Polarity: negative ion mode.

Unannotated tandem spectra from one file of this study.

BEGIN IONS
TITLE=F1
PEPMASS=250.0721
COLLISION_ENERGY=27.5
59.0124 20
71.0125 97
88.0391 999
114.0186 60
115.0026 162
132.0292 992
133.0326 24
135.0441 46
148.0519 32
206.0823 23
207.0657 22
250.0718 141
END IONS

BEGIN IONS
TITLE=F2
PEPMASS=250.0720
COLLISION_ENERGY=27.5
71.0125 95
88.0391 967
114.0186 56
115.0025 158
132.0292 999
133.0327 22
135.0441 37
148.0519 59
207.0660 35
250.0718 153
END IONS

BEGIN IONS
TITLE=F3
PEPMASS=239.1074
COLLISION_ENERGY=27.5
59.0125 54
123.0442 44
133.0285 999
134.0319 59
179.0552 37
224.0838 32
239.1074 445
END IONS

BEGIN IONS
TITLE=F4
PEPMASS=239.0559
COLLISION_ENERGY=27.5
87.0075 24
106.0411 16
107.0491 77
121.0286 13
133.0648 36
149.0599 251
150.0633 17
177.0549 300
178.0580 20
179.0342 604
180.0376 42
195.0657 57
221.0451 33
239.0558 999
END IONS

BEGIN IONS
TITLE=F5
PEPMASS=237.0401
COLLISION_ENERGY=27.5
108.0206 26
123.0442 23
131.0492 23
147.0443 40
148.0520 70
149.0598 999
150.0631 67
193.0499 359
194.0536 23
237.0399 50
END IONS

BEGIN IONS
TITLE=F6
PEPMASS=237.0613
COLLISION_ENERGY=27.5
59.0124 48
71.0125 41
72.9917 28
75.0075 166
85.0283 42
87.0075 999
89.0230 34
129.0184 202
237.0610 280
END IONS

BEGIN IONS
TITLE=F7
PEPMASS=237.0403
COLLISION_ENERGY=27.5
59.0125 32
71.0126 28
75.0075 38
87.0075 406
108.0205 25
129.0184 68
131.0494 23
147.0442 49
148.0520 78
149.0599 999
150.0635 61
193.0499 351
194.0527 25
237.0398 53
END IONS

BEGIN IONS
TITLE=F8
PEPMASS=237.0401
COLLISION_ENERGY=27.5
71.0870 23
108.0204 28
121.0286 64
123.0443 29
131.0490 25
147.0444 56
148.0519 114
149.0599 999
150.0634 78
193.0499 458
194.0534 35
218.9931 26
237.0408 70
END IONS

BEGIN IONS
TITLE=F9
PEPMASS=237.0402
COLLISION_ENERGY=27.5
71.0126 214
115.0026 85
121.0285 999
122.0314 46
147.0444 24
148.0520 20
149.0598 199
163.0026 26
175.0392 70
187.0758 28
190.9982 27
193.0501 93
218.9938 53
237.0405 28
END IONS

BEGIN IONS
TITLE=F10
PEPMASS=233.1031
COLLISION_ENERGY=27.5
59.0125 28
74.9894 74
93.0000 30
134.9930 70
136.9721 24
149.0086 696
150.0084 44
161.0631 37
217.0716 963
218.0729 127
233.1030 999
END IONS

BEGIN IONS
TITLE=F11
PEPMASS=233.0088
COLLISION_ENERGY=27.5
59.0125 58
89.0384 83
117.0337 28
133.0287 38
160.0158 88
161.0235 999
162.0272 80
173.0451 20
189.0186 291
190.0246 43
205.0136 20
207.0293 24
233.0089 25
END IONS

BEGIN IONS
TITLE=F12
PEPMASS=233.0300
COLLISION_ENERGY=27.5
59.0125 231
71.0126 106
72.9919 28
89.0386 57
93.0333 33
104.0342 118
111.0079 29
129.0187 33
160.0155 89
161.0236 999
162.0267 79
173.0448 55
188.0923 36
189.0187 402
END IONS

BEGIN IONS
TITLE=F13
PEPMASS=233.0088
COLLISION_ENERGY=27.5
59.0125 94
89.0385 134
93.0333 29
123.0443 27
132.0205 26
133.0284 38
160.0157 164
161.0235 999
162.0269 75
173.0446 38
189.0186 330
190.0220 33
207.0293 24
END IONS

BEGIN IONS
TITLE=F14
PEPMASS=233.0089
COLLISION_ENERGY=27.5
59.0125 34
89.0384 86
117.0336 29
133.0286 38
160.0157 90
161.0236 999
162.0270 65
189.0187 284
190.0227 24
205.0134 32
207.0291 21
233.0087 24
END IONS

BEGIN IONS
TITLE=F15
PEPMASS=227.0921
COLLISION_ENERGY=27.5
72.9918 999
75.0075 39
88.0392 51
132.0295 30
139.0754 28
151.0752 34
152.0836 34
165.0912 47
183.1377 25
209.0812 27
227.0917 257
END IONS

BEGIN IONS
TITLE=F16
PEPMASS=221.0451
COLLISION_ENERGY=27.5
59.0123 77
71.0378 164
75.9562 62
97.1077 55
107.0490 89
131.0492 90
133.0647 999
177.0550 856
END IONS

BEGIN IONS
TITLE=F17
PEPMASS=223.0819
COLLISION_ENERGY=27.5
55.0175 39
59.0125 489
71.0126 311
73.0282 999
74.0315 34
85.0282 60
89.0232 325
91.0388 539
101.0233 219
131.0340 325
149.0444 30
193.0133 37
208.0374 44
223.0817 715
END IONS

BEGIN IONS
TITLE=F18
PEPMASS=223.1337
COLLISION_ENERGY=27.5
59.0125 999
223.1334 114
END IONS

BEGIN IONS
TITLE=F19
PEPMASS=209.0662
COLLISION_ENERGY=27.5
57.0332 407
59.0125 307
71.0125 264
75.0076 110
83.0125 123
84.0205 110
85.0282 989
87.0075 862
89.0232 114
99.0075 108
111.0076 90
129.0183 679
159.0289 142
209.0659 999
END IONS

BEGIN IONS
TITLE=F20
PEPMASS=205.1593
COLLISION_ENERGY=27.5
177.0190 8
189.1279 18
205.1591 999
END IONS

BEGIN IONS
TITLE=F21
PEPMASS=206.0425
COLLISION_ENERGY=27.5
59.0125 737
71.0126 532
72.9918 700
75.0075 347
85.0282 242
87.0075 760
99.0077 285
113.0233 238
117.0184 999
129.0184 294
130.9977 997
145.0134 587
157.0134 267
206.0419 271
END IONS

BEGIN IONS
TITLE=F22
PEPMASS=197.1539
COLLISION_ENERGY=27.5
57.0332 40
81.0333 33
83.0490 138
95.0491 56
97.0647 283
109.9998 41
111.0804 231
123.0078 54
147.1170 28
163.1120 79
165.1277 999
166.1311 95
166.9976 40
182.0214 64
END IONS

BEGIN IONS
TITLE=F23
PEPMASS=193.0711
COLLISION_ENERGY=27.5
59.0125 232
71.0125 390
73.0282 423
83.0126 162
85.0282 466
87.0075 347
97.0282 228
99.0076 375
101.0232 680
125.0234 210
141.0183 180
155.0342 142
161.0446 999
193.0711 583
END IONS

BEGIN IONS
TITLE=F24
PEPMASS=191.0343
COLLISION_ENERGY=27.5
85.0283 86
87.0075 63
91.0541 106
93.0334 60
95.0490 66
105.0335 75
111.0076 110
119.0492 315
121.0285 177
129.0336 251
146.0364 65
147.0442 999
148.0477 73
191.0344 281
END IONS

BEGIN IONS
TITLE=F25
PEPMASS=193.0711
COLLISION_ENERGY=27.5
59.0125 333
71.0125 443
73.0282 521
83.0126 187
85.0282 565
87.0075 420
97.0283 236
99.0075 445
101.0232 701
125.0234 215
141.0184 220
155.0340 149
161.0446 999
193.0711 653
END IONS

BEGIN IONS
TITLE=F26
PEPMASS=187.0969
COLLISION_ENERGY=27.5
57.0332 37
97.0647 128
123.0805 70
125.0961 999
126.0995 68
143.1071 20
169.0861 24
187.0969 366
END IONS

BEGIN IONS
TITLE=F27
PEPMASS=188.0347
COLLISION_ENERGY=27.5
144.0445 999
145.0479 79
161.0234 63
188.0344 42
END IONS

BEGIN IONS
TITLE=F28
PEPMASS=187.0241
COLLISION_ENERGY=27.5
68.9969 52
71.0126 111
81.0333 64
98.0236 88
99.0076 91
99.0440 459
102.0547 67
111.0078 57
114.0548 54
115.0390 93
125.0234 999
143.0341 113
144.0449 62
187.0238 137
END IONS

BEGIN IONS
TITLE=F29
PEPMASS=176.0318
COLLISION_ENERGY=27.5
59.0125 197
71.0126 219
72.9918 90
75.0074 75
87.0075 999
89.0232 64
99.0078 96
129.0180 59
130.9978 130
133.0284 139
133.0648 83
145.0132 66
162.0314 204
176.0325 98
END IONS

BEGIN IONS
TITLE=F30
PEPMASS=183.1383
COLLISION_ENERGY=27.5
124.0154 7
183.1383 999
END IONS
